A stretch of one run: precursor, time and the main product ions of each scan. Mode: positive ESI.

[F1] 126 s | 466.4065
88.111 (1), 119.086 (1), 133.087 (2), 207.172 (1), 239.149 (14), 279.233 (4), 389.344 (2), 395.322 (1), 403.361 (10), 413.342 (11), 421.353 (3), 431.350 (15), 449.363 (14), 466.410 (100)

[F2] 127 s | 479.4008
59.062 (11), 84.083 (1), 88.111 (2), 102.131 (8), 103.130 (1), 109.109 (1), 157.076 (1), 299.187 (4), 359.208 (1), 421.361 (2), 443.351 (1), 444.348 (1), 461.371 (8), 479.407 (100)

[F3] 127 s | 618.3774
88.076 (2), 88.113 (60), 119.086 (5), 133.065 (1), 263.128 (2), 397.200 (3), 411.180 (1), 531.274 (20), 616.402 (3), 618.373 (100)

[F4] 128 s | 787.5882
256.300 (100), 257.303 (52)

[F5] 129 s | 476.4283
83.087 (2), 100.113 (22), 195.128 (1), 295.193 (32), 296.197 (62), 355.212 (7), 355.251 (2), 356.219 (26), 377.324 (3), 393.218 (2), 416.274 (5), 416.300 (2), 441.307 (2), 476.428 (100)

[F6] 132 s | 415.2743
119.086 (3), 295.194 (100), 313.206 (2), 355.215 (19), 355.249 (6)

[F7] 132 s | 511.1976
104.108 (2), 184.073 (9), 185.074 (3), 251.194 (1), 252.205 (1), 283.185 (1), 295.191 (3), 355.235 (1), 393.139 (1), 453.192 (3), 455.134 (31), 476.362 (1), 493.345 (6), 511.199 (100)

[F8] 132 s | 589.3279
59.063 (31), 119.086 (1), 531.276 (2), 587.450 (2), 589.325 (100)

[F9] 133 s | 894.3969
521.137 (6), 594.167 (11), 638.158 (87), 656.166 (5), 894.400 (100)

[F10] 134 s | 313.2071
91.056 (36), 149.024 (47), 205.087 (12), 239.072 (4), 295.194 (100), 296.202 (4)

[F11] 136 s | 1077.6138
487.280 (7), 488.286 (3), 546.352 (100), 547.356 (75), 589.330 (5), 1077.626 (73)

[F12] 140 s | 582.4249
104.107 (2), 184.073 (10), 506.358 (8), 524.369 (100), 582.423 (14)

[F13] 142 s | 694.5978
100.112 (11), 184.070 (1), 279.238 (2), 524.371 (1), 525.364 (1), 577.492 (2), 579.537 (16), 595.268 (1), 595.500 (1), 633.440 (2), 634.442 (5), 636.461 (1), 677.504 (1), 694.599 (100)

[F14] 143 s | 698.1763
515.370 (6), 521.136 (11), 546.351 (4), 594.166 (17), 638.158 (100), 639.355 (7), 656.166 (5), 698.177 (58)

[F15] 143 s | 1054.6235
506.361 (2), 524.370 (100), 1054.638 (14)

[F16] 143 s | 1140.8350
487.277 (5), 546.352 (100), 547.353 (2), 1140.834 (81)

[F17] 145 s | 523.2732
59.062 (11), 184.073 (3), 235.149 (3), 279.234 (2), 403.214 (65), 463.217 (9), 463.278 (2), 463.317 (2), 469.401 (5), 479.226 (2), 487.414 (6), 505.425 (18), 506.238 (2), 523.273 (100)

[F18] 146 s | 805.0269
459.206 (3), 459.224 (2), 491.789 (4), 500.797 (3), 522.318 (15), 543.342 (3), 543.869 (3), 546.342 (4), 562.303 (2), 616.173 (3), 646.188 (3), 745.230 (2), 745.478 (2), 805.021 (100)

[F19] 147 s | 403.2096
59.062 (1), 101.117 (2), 129.014 (1), 185.078 (2), 305.240 (1), 320.124 (1), 321.211 (13), 329.161 (1), 343.155 (1), 343.200 (17), 345.195 (1), 368.318 (1), 385.295 (2), 403.212 (100)

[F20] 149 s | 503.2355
147.020 (15), 241.069 (4), 321.031 (42), 321.210 (3), 323.216 (2), 377.091 (100), 433.149 (26), 433.183 (3), 447.155 (3), 447.172 (3), 447.190 (3), 462.079 (11), 485.272 (3), 503.232 (72)

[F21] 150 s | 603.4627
321.210 (100), 434.161 (3), 601.547 (3), 603.461 (87)

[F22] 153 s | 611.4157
59.065 (1), 277.218 (2), 279.232 (4), 280.237 (4), 296.227 (2), 404.355 (4), 524.353 (1), 524.369 (5), 551.246 (1), 553.255 (3), 558.460 (3), 576.467 (13), 594.474 (7), 611.411 (100)

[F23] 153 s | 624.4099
59.063 (15), 100.113 (4), 184.073 (7), 185.080 (3), 449.382 (3), 525.367 (3), 525.386 (4), 564.444 (4), 571.435 (3), 571.465 (10), 589.420 (5), 589.457 (3), 607.471 (14), 624.416 (100)

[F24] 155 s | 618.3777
88.077 (3), 88.114 (34), 119.086 (5), 133.066 (1), 263.130 (2), 307.118 (1), 339.253 (1), 340.253 (1), 397.201 (3), 411.182 (2), 531.273 (23), 559.168 (3), 618.372 (100)

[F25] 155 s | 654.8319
337.022 (5), 393.087 (5), 469.118 (3), 525.180 (17), 526.183 (6), 581.242 (55), 582.246 (26), 637.304 (100), 638.308 (86), 654.830 (3)

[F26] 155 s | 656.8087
393.088 (3), 525.180 (8), 526.183 (4), 527.188 (8), 581.241 (36), 582.248 (11), 583.248 (37), 584.251 (8), 637.304 (99), 638.308 (7), 639.310 (100), 640.314 (25), 654.333 (14), 656.807 (36)

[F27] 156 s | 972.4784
525.177 (3), 581.242 (17), 637.302 (100), 638.308 (10), 654.329 (37), 655.331 (3), 972.478 (27)

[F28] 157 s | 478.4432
88.078 (5), 88.113 (81), 443.357 (2), 461.357 (5), 478.445 (100)

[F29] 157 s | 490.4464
83.087 (2), 100.113 (23), 195.124 (2), 309.214 (4), 310.212 (10), 369.223 (4), 370.236 (2), 391.338 (1), 391.351 (1), 455.288 (1), 455.364 (2), 473.285 (2), 488.896 (3), 490.444 (100)

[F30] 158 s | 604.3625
74.099 (13), 119.086 (5), 263.123 (2), 324.278 (1), 364.266 (1), 397.190 (2), 411.183 (2), 463.374 (1), 531.277 (12), 546.341 (3), 569.444 (1), 587.438 (2), 602.458 (1), 604.362 (100)

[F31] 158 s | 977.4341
659.285 (100), 660.290 (5), 977.433 (86)

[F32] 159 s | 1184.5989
119.086 (3), 397.200 (6), 411.179 (3), 531.273 (100), 548.300 (9), 637.304 (13), 654.329 (5), 1184.597 (45)

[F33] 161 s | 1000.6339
151.096 (36), 347.316 (44), 364.341 (100), 637.299 (4), 654.324 (2), 659.285 (4), 682.366 (4), 1000.639 (63)

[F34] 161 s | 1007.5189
369.298 (100), 370.301 (90), 371.302 (47), 637.301 (53), 638.313 (24), 654.325 (11), 655.322 (17), 659.284 (8), 724.401 (26), 887.664 (10), 945.513 (8), 947.383 (10), 947.518 (49), 1007.512 (24)

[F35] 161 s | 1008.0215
369.305 (23), 370.309 (48), 371.297 (12), 637.306 (100), 638.299 (54), 654.331 (29), 655.349 (23), 660.314 (23), 724.405 (85), 725.393 (8), 725.416 (12), 887.676 (28), 947.516 (26), 1008.034 (19)

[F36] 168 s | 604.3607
74.098 (14), 88.114 (1), 119.086 (3), 184.070 (1), 263.131 (1), 323.279 (2), 324.279 (2), 411.181 (1), 505.279 (1), 519.409 (1), 531.271 (8), 544.368 (1), 587.428 (2), 604.364 (100)

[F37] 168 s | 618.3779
88.077 (4), 88.114 (47), 119.087 (4), 133.064 (1), 263.131 (2), 307.118 (1), 397.201 (2), 411.182 (1), 531.273 (21), 559.170 (2), 618.374 (100)

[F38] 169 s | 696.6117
59.064 (2), 100.113 (15), 281.246 (3), 309.280 (16), 317.273 (2), 579.502 (2), 581.538 (2), 636.369 (1), 636.397 (1), 636.456 (8), 637.329 (1), 679.498 (5), 694.402 (1), 696.612 (100)

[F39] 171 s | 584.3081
88.113 (2), 107.051 (2), 131.086 (2), 159.080 (17), 175.017 (4), 219.176 (4), 220.176 (3), 231.078 (6), 253.125 (4), 483.193 (13), 539.257 (85), 567.458 (3), 584.315 (100)

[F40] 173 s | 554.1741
73.049 (2), 207.033 (10), 223.064 (28), 267.000 (20), 281.052 (22), 297.083 (6), 341.017 (4), 355.071 (72), 371.102 (100), 429.090 (2), 445.122 (3), 519.139 (6), 537.149 (11), 554.175 (18)

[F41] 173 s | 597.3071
59.063 (11), 281.248 (3), 299.260 (1), 317.270 (2), 404.360 (2), 455.138 (3), 537.293 (1), 544.485 (2), 561.473 (1), 561.490 (1), 562.491 (5), 579.497 (4), 580.493 (1), 597.307 (100)

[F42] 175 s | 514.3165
83.087 (1), 88.116 (2), 100.114 (11), 119.086 (5), 135.079 (1), 281.135 (1), 324.981 (1), 403.029 (3), 415.210 (13), 419.064 (3), 433.380 (1), 479.108 (2), 497.410 (2), 514.316 (100)

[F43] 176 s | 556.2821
159.081 (12), 223.064 (18), 225.061 (12), 266.999 (12), 268.995 (13), 283.048 (16), 355.072 (23), 356.071 (19), 357.068 (68), 371.101 (36), 372.103 (23), 373.099 (100), 539.145 (16), 539.254 (66)

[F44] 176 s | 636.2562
83.087 (2), 100.113 (27), 184.074 (2), 355.204 (1), 356.227 (1), 371.098 (1), 462.999 (1), 463.014 (1), 525.016 (3), 541.030 (1), 541.052 (4), 554.263 (2), 634.230 (2), 636.250 (100)

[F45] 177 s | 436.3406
84.083 (6), 149.024 (62), 167.038 (8), 184.076 (7), 229.006 (11), 261.148 (6), 279.161 (9), 307.112 (6), 309.228 (13), 349.215 (17), 391.282 (100), 419.305 (15), 419.329 (8), 419.360 (8)

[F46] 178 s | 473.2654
59.063 (17), 88.074 (2), 88.115 (3), 213.163 (3), 383.154 (1), 413.222 (10), 413.270 (21), 420.386 (4), 473.259 (100)

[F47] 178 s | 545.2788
165.030 (4), 183.042 (13), 229.002 (35), 379.108 (13), 435.169 (100), 545.278 (47)

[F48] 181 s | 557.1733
223.064 (15), 224.066 (17), 266.992 (12), 268.997 (16), 356.071 (30), 357.071 (33), 358.068 (49), 372.100 (45), 373.101 (50), 374.099 (100), 522.129 (15), 540.153 (20), 540.266 (12), 557.181 (56)

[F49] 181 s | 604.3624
74.097 (16), 88.114 (5), 119.088 (3), 323.278 (4), 324.273 (2), 397.203 (2), 435.162 (3), 435.184 (2), 436.186 (2), 531.273 (17), 531.299 (2), 587.324 (40), 587.458 (2), 604.364 (100)

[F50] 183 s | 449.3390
59.063 (57), 88.114 (4), 133.066 (3), 147.015 (4), 243.018 (7), 363.216 (5), 367.283 (12), 372.095 (3), 389.249 (16), 414.306 (7), 414.334 (12), 431.346 (7), 432.347 (5), 449.337 (100)

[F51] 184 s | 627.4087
59.064 (3), 167.068 (4), 203.142 (3), 219.174 (88), 433.359 (3), 433.376 (3), 434.370 (20), 510.370 (5), 567.139 (4), 567.282 (3), 567.376 (5), 610.387 (9), 610.408 (12), 627.416 (100)

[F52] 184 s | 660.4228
88.113 (11), 119.085 (2), 171.101 (1), 316.176 (2), 369.227 (3), 554.264 (3), 573.332 (8), 600.448 (2), 615.178 (2), 625.157 (5), 625.417 (2), 625.462 (4), 643.485 (4), 660.419 (100)

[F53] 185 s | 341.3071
59.062 (8), 88.111 (5), 100.113 (12), 152.059 (11), 165.070 (9), 195.169 (4), 202.081 (4), 212.137 (9), 247.054 (15), 265.061 (7), 281.250 (17), 323.224 (100), 324.131 (5), 341.303 (32)

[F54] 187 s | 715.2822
368.285 (4), 369.286 (4), 370.288 (5), 371.168 (6), 371.306 (3), 557.165 (3), 616.176 (100), 617.176 (3), 655.131 (14), 655.410 (3), 680.577 (5), 698.367 (3), 698.444 (3), 715.281 (17)

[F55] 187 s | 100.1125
53.042 (3), 55.058 (100), 83.088 (73), 100.114 (77)

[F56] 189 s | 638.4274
59.063 (12), 363.164 (2), 419.220 (1), 475.303 (1), 527.013 (1), 553.260 (1), 582.245 (4), 593.337 (2), 593.369 (4), 593.396 (1), 603.488 (2), 621.279 (2), 621.310 (8), 638.421 (100)

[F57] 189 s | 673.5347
329.243 (100), 367.281 (19), 389.265 (6), 613.500 (3), 673.533 (58)

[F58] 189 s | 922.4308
521.140 (3), 594.166 (10), 638.157 (82), 656.167 (4), 922.428 (100)

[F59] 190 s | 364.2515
57.074 (2), 253.252 (4), 254.256 (6), 255.261 (15), 272.270 (2), 273.272 (6), 322.196 (2), 323.224 (85), 327.292 (6), 328.293 (5), 329.296 (100), 346.307 (5), 347.306 (58), 364.255 (6)

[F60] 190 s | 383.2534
323.227 (100), 383.256 (75)

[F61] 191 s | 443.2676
309.211 (27), 323.226 (100), 383.247 (29), 443.261 (58)

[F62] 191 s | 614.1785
171.098 (2), 245.225 (3), 263.237 (4), 281.247 (18), 299.261 (6), 317.269 (13), 329.241 (2), 330.247 (3), 496.154 (3), 555.171 (9), 561.490 (5), 579.499 (14), 597.508 (8), 614.180 (100)

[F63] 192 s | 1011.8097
309.209 (4), 635.495 (3), 653.498 (3), 667.516 (83), 727.535 (10), 951.792 (2), 1011.809 (100)

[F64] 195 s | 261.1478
98.976 (100), 99.984 (9), 140.004 (34), 141.002 (33), 158.992 (35), 159.035 (39), 160.035 (31), 178.046 (9), 200.066 (24), 201.020 (19), 201.061 (28), 201.105 (13), 219.084 (10), 226.183 (17)

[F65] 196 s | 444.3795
59.063 (43), 100.113 (6), 185.113 (2), 310.208 (1), 323.220 (4), 324.230 (18), 384.257 (2), 384.267 (1), 399.240 (3), 409.345 (2), 409.361 (2), 427.306 (7), 427.381 (3), 444.379 (100)

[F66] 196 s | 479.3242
59.063 (9), 88.077 (8), 88.112 (100), 89.079 (2), 89.117 (22), 323.228 (3), 443.372 (2), 461.380 (3), 479.323 (50)

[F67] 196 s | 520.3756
83.088 (3), 100.113 (25), 177.111 (3), 184.075 (3), 242.282 (2), 460.245 (3), 467.380 (5), 485.378 (2), 485.403 (2), 503.297 (3), 503.316 (2), 503.326 (2), 503.409 (15), 520.374 (100)

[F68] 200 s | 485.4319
59.065 (2), 83.087 (3), 88.113 (3), 100.113 (38), 323.227 (5), 324.229 (15), 326.290 (2), 365.219 (2), 383.249 (1), 384.250 (3), 432.401 (2), 444.255 (5), 450.400 (3), 485.431 (100)

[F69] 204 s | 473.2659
59.064 (10), 102.129 (3), 301.141 (3), 413.002 (4), 413.269 (100), 414.261 (2), 414.280 (5), 415.275 (20), 438.388 (5), 473.266 (84)

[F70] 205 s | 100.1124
53.041 (4), 55.057 (100), 83.087 (76), 100.114 (75)

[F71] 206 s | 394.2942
84.083 (6), 89.068 (4), 127.086 (5), 149.022 (20), 150.025 (31), 151.027 (34), 152.034 (13), 169.036 (10), 195.118 (17), 224.142 (5), 240.135 (7), 281.168 (10), 377.323 (26), 394.296 (100)

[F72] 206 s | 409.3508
57.072 (3), 71.088 (5), 113.135 (5), 149.023 (100), 150.026 (47), 167.034 (16), 168.036 (9), 261.148 (3), 262.155 (7), 279.159 (5), 280.158 (11), 349.237 (3), 392.287 (92), 409.348 (98)

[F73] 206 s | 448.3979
69.035 (3), 81.036 (4), 88.110 (5), 100.112 (4), 147.065 (6), 156.142 (3), 349.331 (4), 365.204 (7), 385.341 (8), 413.322 (35), 413.341 (15), 416.331 (2), 431.336 (38), 448.397 (100)

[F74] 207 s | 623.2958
59.064 (7), 100.113 (1), 560.477 (2), 563.211 (5), 563.231 (3), 563.398 (3), 563.413 (1), 565.239 (1), 606.632 (2), 623.298 (100)

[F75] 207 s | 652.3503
88.075 (2), 88.114 (20), 100.111 (2), 184.078 (1), 543.133 (1), 548.154 (1), 557.151 (2), 592.446 (2), 616.433 (1), 635.356 (3), 652.348 (100)

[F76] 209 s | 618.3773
88.076 (1), 88.113 (21), 119.085 (1), 133.067 (1), 499.143 (1), 531.250 (1), 531.281 (5), 545.141 (1), 557.167 (1), 558.152 (1), 559.170 (7), 577.200 (2), 601.332 (1), 618.374 (100)

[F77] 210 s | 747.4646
178.091 (8), 357.271 (8), 438.206 (10), 506.193 (44), 562.252 (32), 562.282 (20), 600.301 (10), 616.150 (8), 616.186 (15), 618.306 (100), 631.164 (10), 674.376 (50), 730.424 (15), 730.459 (14)

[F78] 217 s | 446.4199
109.104 (28), 127.113 (7), 164.081 (10), 165.087 (20), 178.090 (8), 205.121 (8), 363.261 (6), 365.335 (32), 383.353 (60), 401.344 (18), 401.368 (25), 428.363 (100), 429.365 (12), 446.418 (47)

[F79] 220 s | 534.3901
88.077 (3), 88.113 (29), 100.111 (1), 143.120 (1), 144.119 (1), 397.049 (2), 419.174 (1), 427.092 (1), 433.157 (1), 439.127 (2), 499.216 (1), 516.457 (1), 517.229 (2), 534.390 (100)

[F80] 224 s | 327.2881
88.114 (36), 98.984 (93), 100.111 (20), 153.070 (34), 168.054 (21), 174.992 (72), 215.030 (36), 240.165 (15), 250.999 (100), 251.040 (27), 251.053 (16), 309.275 (29), 310.175 (23), 310.224 (18)

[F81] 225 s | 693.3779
59.061 (4), 100.114 (1), 184.072 (3), 413.258 (6), 576.498 (3), 633.160 (2), 633.292 (7), 633.448 (5), 633.478 (6), 657.469 (3), 693.376 (100)

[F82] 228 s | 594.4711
100.112 (10), 279.230 (9), 281.243 (1), 391.285 (1), 405.368 (1), 445.371 (1), 477.392 (4), 523.452 (2), 531.470 (1), 541.462 (4), 553.333 (1), 559.470 (16), 577.484 (9), 594.470 (100)

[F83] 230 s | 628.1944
207.032 (7), 223.063 (28), 241.073 (4), 266.999 (20), 281.051 (20), 297.081 (9), 341.017 (20), 355.069 (91), 371.100 (100), 429.087 (18), 445.119 (31), 593.155 (9), 611.165 (6), 628.191 (57)

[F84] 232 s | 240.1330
85.042 (26), 115.013 (4), 127.088 (47), 149.025 (5), 156.104 (4), 157.142 (4), 180.980 (9), 181.096 (5), 195.120 (5), 198.087 (7), 198.120 (4), 198.161 (5), 223.141 (6), 240.134 (100)

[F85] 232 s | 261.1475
98.976 (100), 99.979 (14), 140.002 (28), 141.007 (22), 157.018 (8), 159.000 (15), 159.030 (25), 160.004 (11), 160.036 (23), 177.009 (9), 200.066 (12), 201.031 (10), 201.061 (12), 219.086 (12)

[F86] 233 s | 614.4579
133.062 (3), 177.090 (27), 177.108 (4), 263.240 (1), 281.256 (2), 415.227 (3), 415.251 (2), 429.235 (4), 489.054 (2), 555.158 (4), 569.364 (2), 597.372 (2), 597.452 (3), 614.458 (100)

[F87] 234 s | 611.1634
223.064 (24), 267.001 (29), 281.055 (16), 341.022 (15), 355.069 (100), 363.180 (14), 371.103 (91), 419.242 (15), 429.099 (18), 445.118 (11), 517.247 (25), 551.270 (18), 593.168 (12), 594.469 (19)

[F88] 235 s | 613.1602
279.236 (53), 356.066 (38), 357.071 (100), 371.102 (47), 373.100 (46), 413.268 (60), 458.012 (49), 488.063 (76), 508.918 (39), 550.480 (40), 554.380 (54), 595.491 (42), 596.449 (49), 596.504 (79)

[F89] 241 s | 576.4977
95.087 (2), 137.133 (2), 209.154 (2), 261.221 (2), 279.232 (61), 447.347 (4), 523.451 (5), 541.459 (12), 559.471 (92), 576.494 (100)

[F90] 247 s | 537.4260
59.063 (18), 151.075 (1), 223.059 (1), 282.040 (1), 282.063 (1), 385.278 (1), 386.290 (1), 417.277 (1), 477.318 (2), 479.394 (1), 504.105 (2), 519.466 (1), 520.454 (1), 537.422 (100)

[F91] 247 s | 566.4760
88.113 (23), 161.131 (2), 369.351 (100), 479.369 (10), 566.471 (92)

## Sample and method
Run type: pooled QC
Method: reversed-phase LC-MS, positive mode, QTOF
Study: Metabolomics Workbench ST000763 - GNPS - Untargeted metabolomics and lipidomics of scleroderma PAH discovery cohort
